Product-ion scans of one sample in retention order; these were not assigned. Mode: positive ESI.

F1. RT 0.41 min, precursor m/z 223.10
204.976; 1000
177.035; 331
195.068; 303
181.103; 163
181.981; 154
207.051; 111
162.964; 109
206.119; 97
149.050; 90
178.011; 85
179.072; 75
163.914; 74
191.123; 73
164.817; 61
187.016; 57
167.042; 57
204.131; 52
135.035; 50
139.117; 49
180.133; 49
125.074; 45
161.073; 44

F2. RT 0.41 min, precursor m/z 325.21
269.183; 1000
307.067; 288
268.145; 156
279.103; 52
283.943; 50
297.131; 35
213.027; 30

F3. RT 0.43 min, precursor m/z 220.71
203.072; 1000
202.001; 605
178.970; 468
192.073; 391
193.109; 352
178.011; 323
175.094; 230
177.003; 224
174.164; 182
161.160; 158
176.058; 127
204.099; 122
188.081; 108
149.103; 107
151.077; 91
111.026; 87
160.013; 87
162.968; 86
165.105; 85
147.939; 82
150.049; 69
138.988; 67

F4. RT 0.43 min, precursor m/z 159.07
140.938; 1000
96.868; 793
126.954; 282
112.934; 236
98.891; 176
114.920; 160
102.057; 122
116.864; 83
131.117; 80
84.919; 65
114.056; 51
117.908; 49
82.886; 42
115.977; 36
122.884; 34
71.882; 34
141.981; 32
129.160; 31

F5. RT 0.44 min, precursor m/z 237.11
218.986; 1000
209.080; 246
195.022; 215
176.994; 166
191.059; 161
178.096; 134
195.967; 101
179.135; 100
220.108; 91
193.071; 90
162.940; 75
173.026; 67
204.828; 55
149.081; 52
201.041; 48
174.995; 45
194.138; 39
181.211; 39
134.902; 37
136.886; 34

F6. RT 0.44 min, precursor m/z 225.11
206.940; 1000
196.997; 272
179.131; 183
183.949; 171
225.112; 156
182.990; 150
165.042; 139
208.015; 134
206.072; 107
193.070; 99
163.066; 80
169.031; 76
166.994; 75
165.898; 58
148.966; 57
181.178; 56
189.052; 51
119.033; 50
123.046; 48
125.018; 43
179.986; 40
208.994; 36

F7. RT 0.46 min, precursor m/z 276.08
258.119; 1000
234.112; 277
230.224; 246
259.130; 205
216.010; 157
257.111; 144
234.960; 137
243.987; 121
232.192; 120
231.110; 102
204.073; 94
151.992; 77
199.091; 70
149.986; 69
247.863; 67
180.112; 66
240.151; 61
220.206; 57
253.006; 56
247.195; 48
193.065; 47
212.268; 45

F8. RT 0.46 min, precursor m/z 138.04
95.921; 1000
109.972; 285
119.946; 206
110.924; 70
82.012; 66
94.984; 51
121.136; 43

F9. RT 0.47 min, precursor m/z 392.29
149.038; 1000
374.090; 922
279.960; 594
149.945; 526
167.126; 426
308.058; 360
328.132; 327
374.887; 256
168.043; 226
309.718; 176
278.889; 158
355.906; 141
262.272; 138
353.866; 137
347.347; 123
305.203; 109
319.079; 104
208.904; 96
311.271; 91
364.086; 84
346.102; 82
361.922; 68

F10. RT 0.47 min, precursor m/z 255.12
237.085; 1000
196.104; 198
209.029; 185
227.109; 153
219.116; 130
212.996; 105
213.979; 93
223.042; 82
195.048; 73
236.274; 72
211.118; 66
167.047; 59
238.107; 57
210.011; 53
211.998; 53
197.059; 51
199.060; 43
163.179; 42
123.122; 42
135.091; 36
228.117; 32
179.981; 31

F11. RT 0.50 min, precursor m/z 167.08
124.933; 1000
110.939; 647
148.997; 498
125.881; 362
149.972; 190
139.932; 171
139.019; 159
120.936; 115
124.032; 59
106.919; 47
96.937; 42
122.960; 35

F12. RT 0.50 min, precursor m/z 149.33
131.015; 1000
120.978; 939
106.970; 389
107.961; 327
131.964; 283
105.982; 229
93.037; 114
108.902; 109
104.963; 108
121.904; 99
139.989; 63
103.985; 61
112.910; 53
101.000; 36
123.067; 35
120.090; 34
118.838; 32

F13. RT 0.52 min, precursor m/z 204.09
186.011; 1000
125.917; 556
167.944; 312
137.998; 115
161.971; 67
176.053; 65
143.928; 59
187.096; 30

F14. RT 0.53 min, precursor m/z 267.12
249.036; 1000
221.102; 265
239.087; 178
231.032; 145
226.067; 124
235.074; 106
207.021; 91
250.004; 88
208.929; 84
225.102; 72
221.910; 63
223.012; 53
211.053; 52
193.179; 46
194.019; 40
183.054; 40
224.047; 39
197.062; 38
161.073; 33
174.884; 32
203.170; 32

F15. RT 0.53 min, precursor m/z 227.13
209.062; 1000
168.001; 236
199.160; 197
191.042; 188
180.968; 172
185.878; 157
154.961; 144
183.029; 91
167.204; 85
185.050; 74
195.005; 54
121.038; 53
149.113; 52
210.135; 50
109.035; 45
95.024; 42
173.096; 42
127.037; 37
142.941; 34
197.043; 32

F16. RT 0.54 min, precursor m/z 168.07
125.925; 1000
149.958; 424
139.920; 113
123.890; 85
137.915; 83
151.034; 61
97.931; 43
126.980; 41
107.994; 33
111.967; 32

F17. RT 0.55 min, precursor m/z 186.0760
168.004; 1000
144.003; 304
125.905; 272
141.951; 146
127.048; 96
137.990; 96
139.993; 89
169.006; 55
157.919; 50
97.951; 47
155.909; 37
150.052; 37
154.111; 32
113.863; 30

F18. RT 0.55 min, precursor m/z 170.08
151.977; 1000
127.940; 808
109.854; 188
110.948; 143
142.049; 127
123.922; 106
152.994; 93
126.062; 49
139.949; 38
112.061; 34
81.932; 33
98.106; 31
113.876; 30

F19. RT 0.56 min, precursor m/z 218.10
167.926; 1000
199.975; 568
186.041; 501
176.824; 313
125.895; 265
190.116; 214
176.025; 163
137.937; 139
200.929; 138
171.959; 98
162.109; 64
174.024; 60
175.063; 49
189.182; 43
181.858; 40
159.041; 39
173.194; 36
83.955; 32

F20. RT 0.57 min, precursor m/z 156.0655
113.909; 1000
137.940; 731
128.083; 217
109.904; 216
95.979; 110
110.983; 64
96.985; 58
123.938; 57
139.039; 54
114.971; 50
111.918; 38
112.914; 31

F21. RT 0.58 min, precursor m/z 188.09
169.960; 1000
125.886; 472
170.947; 322
141.912; 281
145.915; 190
127.993; 145
160.056; 119
146.931; 100
144.077; 95
155.978; 70
111.040; 70
128.975; 69
151.926; 58
59.945; 50
109.970; 49
115.941; 41

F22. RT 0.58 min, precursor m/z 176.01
157.978; 1000
147.933; 943
133.951; 520
159.046; 493
129.888; 301
132.152; 215
118.077; 212
134.867; 179
133.012; 135
139.921; 129
148.874; 122
88.923; 90
154.958; 80
109.082; 74
144.053; 73
146.834; 70
119.023; 70
168.879; 65
108.008; 61
130.892; 60
105.005; 57
99.951; 53

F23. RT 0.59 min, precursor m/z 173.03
131.838; 1000
154.956; 229
130.994; 38
127.093; 37
113.014; 35
149.848; 30
156.124; 30

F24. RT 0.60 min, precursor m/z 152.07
109.930; 1000
133.999; 455
82.872; 311
123.961; 225
110.936; 211
134.980; 158
124.988; 119
108.959; 73
98.012; 39
95.985; 31

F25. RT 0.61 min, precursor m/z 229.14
211.017; 1000
147.015; 221
129.045; 153
200.977; 150
183.014; 138
187.052; 115
193.061; 107
188.029; 99
170.072; 64
169.032; 52
141.050; 40
111.119; 36
212.056; 35
171.023; 33
157.005; 32

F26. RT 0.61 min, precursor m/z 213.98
195.997; 1000
172.912; 768
157.891; 382
195.092; 380
197.010; 376
127.943; 340
154.110; 298
186.057; 292
172.121; 281
177.132; 240
178.116; 176
168.132; 168
182.153; 148
185.112; 125
154.929; 116
171.040; 112
140.045; 101
121.063; 81
156.058; 77
199.118; 71
94.920; 70
184.127; 67

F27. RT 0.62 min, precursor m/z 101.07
59.944; 1000
82.932; 752
58.909; 471
54.931; 161
73.963; 134
83.901; 114
72.028; 96
72.989; 94

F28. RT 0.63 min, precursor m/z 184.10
141.997; 1000
166.036; 784
142.936; 406
123.916; 254
152.075; 114
155.982; 103
167.039; 101
125.011; 100
184.103; 87
138.084; 81
114.039; 48
139.949; 46
128.114; 40
110.043; 36
95.932; 33
112.089; 31
125.936; 31

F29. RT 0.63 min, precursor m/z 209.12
191.020; 1000
209.116; 535
166.981; 292
181.129; 278
163.007; 225
148.993; 221
191.895; 102
150.951; 94
194.090; 91
164.028; 74
152.981; 72
135.038; 66
173.178; 65
164.972; 65
125.012; 63
123.153; 57
145.101; 57
139.108; 56
147.027; 49
107.009; 44
121.078; 43
182.049; 43

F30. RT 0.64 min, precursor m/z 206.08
188.046; 1000
178.047; 572
164.012; 363
188.979; 258
150.000; 169
164.952; 135
162.943; 130
145.983; 87
160.037; 67
161.983; 61
148.111; 55
147.026; 55
161.083; 49
124.088; 45
179.114; 43
124.909; 37
95.002; 37
138.995; 33
177.003; 32
134.123; 32

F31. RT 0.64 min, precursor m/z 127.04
108.887; 1000
99.038; 151
84.930; 138
82.948; 47
99.894; 45
80.948; 43
109.913; 35
86.025; 34
83.926; 33

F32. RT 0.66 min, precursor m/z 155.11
136.908; 1000
113.838; 709
108.952; 545
126.936; 298
112.995; 292
137.958; 135
94.956; 129
98.893; 108
110.974; 88
123.026; 53
112.021; 51
118.876; 51
127.990; 49
84.969; 44
97.046; 40
125.111; 38
110.020; 37
139.888; 37

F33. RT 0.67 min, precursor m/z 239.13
220.993; 1000
203.048; 220
193.065; 174
211.091; 150
197.054; 147
222.063; 126
207.217; 105
179.029; 70
194.109; 46
198.050; 45
181.037; 44
161.209; 41
153.154; 39
175.115; 39
163.194; 37
140.990; 33

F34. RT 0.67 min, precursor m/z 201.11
182.948; 1000
128.892; 642
159.877; 303
155.108; 160
141.087; 114
110.967; 102
173.066; 97
184.002; 75
168.987; 73
158.965; 67
114.037; 58
152.921; 55
125.099; 44
144.971; 41
157.137; 36
127.093; 35
167.037; 31
156.034; 30

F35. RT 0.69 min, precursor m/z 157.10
138.964; 1000
110.970; 129
114.922; 115
96.955; 87
121.082; 78
113.081; 75
129.086; 72
115.940; 69
124.983; 59
139.861; 56
94.883; 48
113.913; 34
80.999; 30

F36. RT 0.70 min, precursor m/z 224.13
206.047; 1000
182.824; 969
177.965; 343
164.857; 304
207.049; 283
196.021; 185
164.160; 133
182.129; 127
208.086; 112
180.038; 95
200.821; 92
120.965; 84
179.128; 82
163.107; 77
181.102; 65
192.151; 62
194.104; 59
125.935; 54
98.907; 52
154.081; 51
139.155; 50
156.144; 50

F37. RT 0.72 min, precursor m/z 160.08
141.920; 1000
142.912; 330
131.852; 170
117.986; 134
97.878; 110
115.880; 109
99.912; 101
127.967; 97
114.067; 90
123.926; 77
100.997; 70
69.935; 57
114.920; 54
109.931; 42
87.966; 41
119.048; 39

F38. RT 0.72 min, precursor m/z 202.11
183.968; 1000
184.965; 519
156.070; 329
125.932; 323
174.065; 307
160.908; 292
142.072; 281
159.995; 257
129.962; 252
169.997; 220
166.067; 125
140.177; 102
125.018; 90
127.941; 88
129.006; 70
175.144; 67
83.940; 64
142.936; 60
159.098; 59
158.069; 54
156.899; 54
151.983; 47

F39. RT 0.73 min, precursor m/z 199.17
180.995; 1000
163.050; 348
157.989; 347
157.006; 125
181.911; 99
153.048; 89
170.996; 70
81.023; 57
111.048; 57
106.984; 53
155.009; 51
111.997; 51
108.980; 51
97.060; 44
97.898; 43
121.067; 43
139.037; 42
113.846; 37
95.000; 35
169.073; 35
99.053; 32

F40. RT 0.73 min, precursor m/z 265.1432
247.000; 1000
219.098; 279
237.080; 177
205.159; 115
248.037; 93
233.161; 79
229.144; 67
191.079; 66
208.942; 53
207.084; 52
223.058; 51
159.133; 49
195.005; 45
223.957; 40
193.146; 40
161.142; 39
163.000; 35
201.110; 34

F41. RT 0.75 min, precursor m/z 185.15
167.030; 1000
149.059; 364
143.865; 234
140.970; 158
142.965; 138
139.017; 106
156.968; 97
153.022; 88
167.899; 81
124.967; 64
96.988; 61
121.111; 47
107.004; 38
82.891; 33
155.091; 32
110.998; 32

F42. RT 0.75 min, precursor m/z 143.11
124.960; 1000
96.918; 268
111.036; 172
101.960; 106
82.909; 101
115.070; 93
100.885; 68
100.007; 52
98.943; 42
125.906; 41
97.895; 41
71.008; 38

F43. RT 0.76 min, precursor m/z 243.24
225.028; 1000
198.109; 563
215.141; 192
201.932; 160
196.931; 158
199.003; 121
210.959; 107
201.123; 102
226.028; 96
184.166; 84
206.849; 69
185.007; 61
216.222; 50
169.139; 48
187.010; 41
229.154; 38
161.103; 36
171.005; 35
152.955; 35
213.189; 34
195.136; 34
214.161; 30

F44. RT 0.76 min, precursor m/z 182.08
164.026; 1000
140.000; 833
153.974; 305
150.099; 251
138.038; 250
135.934; 190
165.010; 160
137.037; 112
126.072; 99
109.982; 94
139.178; 78
99.945; 60
122.960; 56
152.114; 51
121.980; 47
158.859; 41
96.099; 41
110.987; 36
83.924; 36
153.111; 32
109.040; 31

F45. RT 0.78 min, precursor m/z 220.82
203.047; 1000
201.939; 483
178.973; 468
192.968; 400
178.057; 261
174.970; 257
160.959; 218
192.056; 211
204.043; 209
176.976; 188
174.054; 153
165.027; 137
176.091; 118
94.889; 98
139.166; 96
163.014; 95
110.875; 86
187.914; 83
164.097; 70
160.073; 70
149.119; 67
146.040; 64

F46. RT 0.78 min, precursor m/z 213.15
195.060; 1000
185.082; 132
166.857; 123
177.147; 113
171.088; 106
196.026; 64
153.054; 47
95.077; 45
181.171; 43
87.967; 39
108.984; 36
168.910; 35
154.040; 34
149.031; 32
198.056; 31

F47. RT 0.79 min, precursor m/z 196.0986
178.049; 1000
154.012; 537
179.084; 281
149.964; 191
168.158; 171
135.926; 129
161.023; 128
164.144; 87
151.953; 70
126.070; 69
153.042; 68
137.039; 67
140.075; 65
151.078; 57
109.912; 53
113.896; 45
83.962; 43
97.861; 40
94.962; 40
108.944; 39
121.984; 38
175.025; 33

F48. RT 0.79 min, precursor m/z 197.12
179.061; 1000
154.904; 297
169.015; 186
151.049; 159
180.114; 103
161.071; 103
135.097; 101
137.033; 71
140.999; 64
124.893; 61
152.140; 53
122.986; 51
109.028; 47
152.996; 43
156.025; 38
126.958; 36
154.059; 36
133.014; 35

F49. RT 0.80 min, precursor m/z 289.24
271.151; 1000
242.984; 247
261.099; 239
247.197; 161
229.256; 140
272.214; 128
248.140; 124
231.252; 112
257.110; 82
218.079; 77
230.158; 71
225.139; 65
232.873; 59
226.891; 59
244.293; 52
253.198; 48
245.161; 46
245.919; 45
181.169; 45
189.135; 39
128.953; 32
259.019; 32

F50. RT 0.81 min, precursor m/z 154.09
111.947; 1000
135.963; 898
125.972; 396
136.911; 175
110.935; 138
109.003; 111
112.941; 99
109.898; 97
126.929; 85
132.936; 65
121.892; 59
71.956; 52
69.921; 30
86.017; 30

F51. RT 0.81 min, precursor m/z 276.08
258.064; 1000
233.974; 182
248.119; 158
230.141; 156
231.039; 130
215.104; 109
216.151; 92
233.104; 74
234.963; 64
232.169; 61
217.085; 58
259.120; 54
174.115; 53
189.008; 51
158.039; 49
191.136; 47
218.001; 45
150.105; 42
239.085; 41
186.018; 39
257.195; 38
228.924; 38

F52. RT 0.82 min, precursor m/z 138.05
95.885; 1000
109.933; 352
119.903; 226
81.955; 195
96.872; 183
110.974; 112
68.985; 93
121.070; 81
94.913; 70
123.090; 33
82.943; 31

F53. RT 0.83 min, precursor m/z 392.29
148.976; 1000
150.125; 566
374.101; 315
375.033; 311
280.141; 301
357.178; 296
167.023; 292
278.930; 273
351.130; 227
152.127; 217
350.134; 169
168.068; 167
294.311; 152
260.891; 140
345.992; 138
355.810; 104
353.950; 95
360.113; 89
329.978; 86
313.044; 79
332.201; 52
305.972; 40

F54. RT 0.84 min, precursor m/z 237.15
219.026; 1000
209.052; 281
191.009; 234
176.964; 210
195.090; 203
178.041; 156
201.119; 135
179.008; 103
220.132; 96
181.026; 92
195.924; 74
192.094; 63
165.071; 58
193.165; 58
207.008; 57
136.978; 36
119.022; 36
159.160; 35
204.822; 33
111.069; 32

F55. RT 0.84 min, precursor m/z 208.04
190.000; 1000
208.043; 445
166.859; 293
190.939; 248
166.030; 248
180.084; 232
189.039; 147
162.167; 110
165.096; 105
179.068; 92
148.110; 82
163.071; 79
177.934; 74
149.014; 67
164.172; 60
192.948; 55
185.077; 48
149.878; 45
110.116; 37
123.048; 35
147.006; 33
135.919; 32

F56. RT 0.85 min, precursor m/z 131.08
112.929; 1000
84.937; 693
113.966; 622
86.937; 162
86.048; 109
100.999; 98
88.992; 90
73.975; 63
109.924; 47
59.921; 44
119.039; 33

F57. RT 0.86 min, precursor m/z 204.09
185.998; 1000
125.879; 503
167.932; 329
161.967; 118
138.118; 97
176.071; 88
158.077; 57
187.039; 55
163.005; 36
144.064; 36

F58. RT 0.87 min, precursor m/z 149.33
131.053; 1000
120.887; 773
131.995; 562
107.082; 287
121.934; 283
92.960; 250
105.905; 179
103.943; 121
113.096; 110
107.996; 104
114.029; 79
105.107; 68
102.986; 68
132.901; 44
68.914; 32

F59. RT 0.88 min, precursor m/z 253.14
234.943; 1000
197.092; 246
225.182; 221
193.204; 193
207.129; 181
217.141; 122
211.871; 116
209.227; 107
165.113; 95
236.264; 85
208.093; 74
194.969; 63
140.966; 49
211.163; 47
194.054; 39
220.951; 37
206.106; 34
179.067; 33
151.091; 32

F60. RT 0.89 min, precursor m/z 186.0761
167.987; 1000
143.935; 260
126.001; 238
141.946; 106
139.957; 78
169.104; 78
138.061; 56
126.994; 52
150.054; 49
158.074; 40
154.146; 35
97.968; 34
155.876; 32

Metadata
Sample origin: Ircinia campana
Instrument: 7T LTQ FT Ultra, Thermo Fisher Scientific
Sample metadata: method: reverse phase LC, positive ESI, FT-ICR; material: seawater dissolved organic matter extract; setting: near-shore hard bottom reef; treatment: exhalent seawater
Dataset: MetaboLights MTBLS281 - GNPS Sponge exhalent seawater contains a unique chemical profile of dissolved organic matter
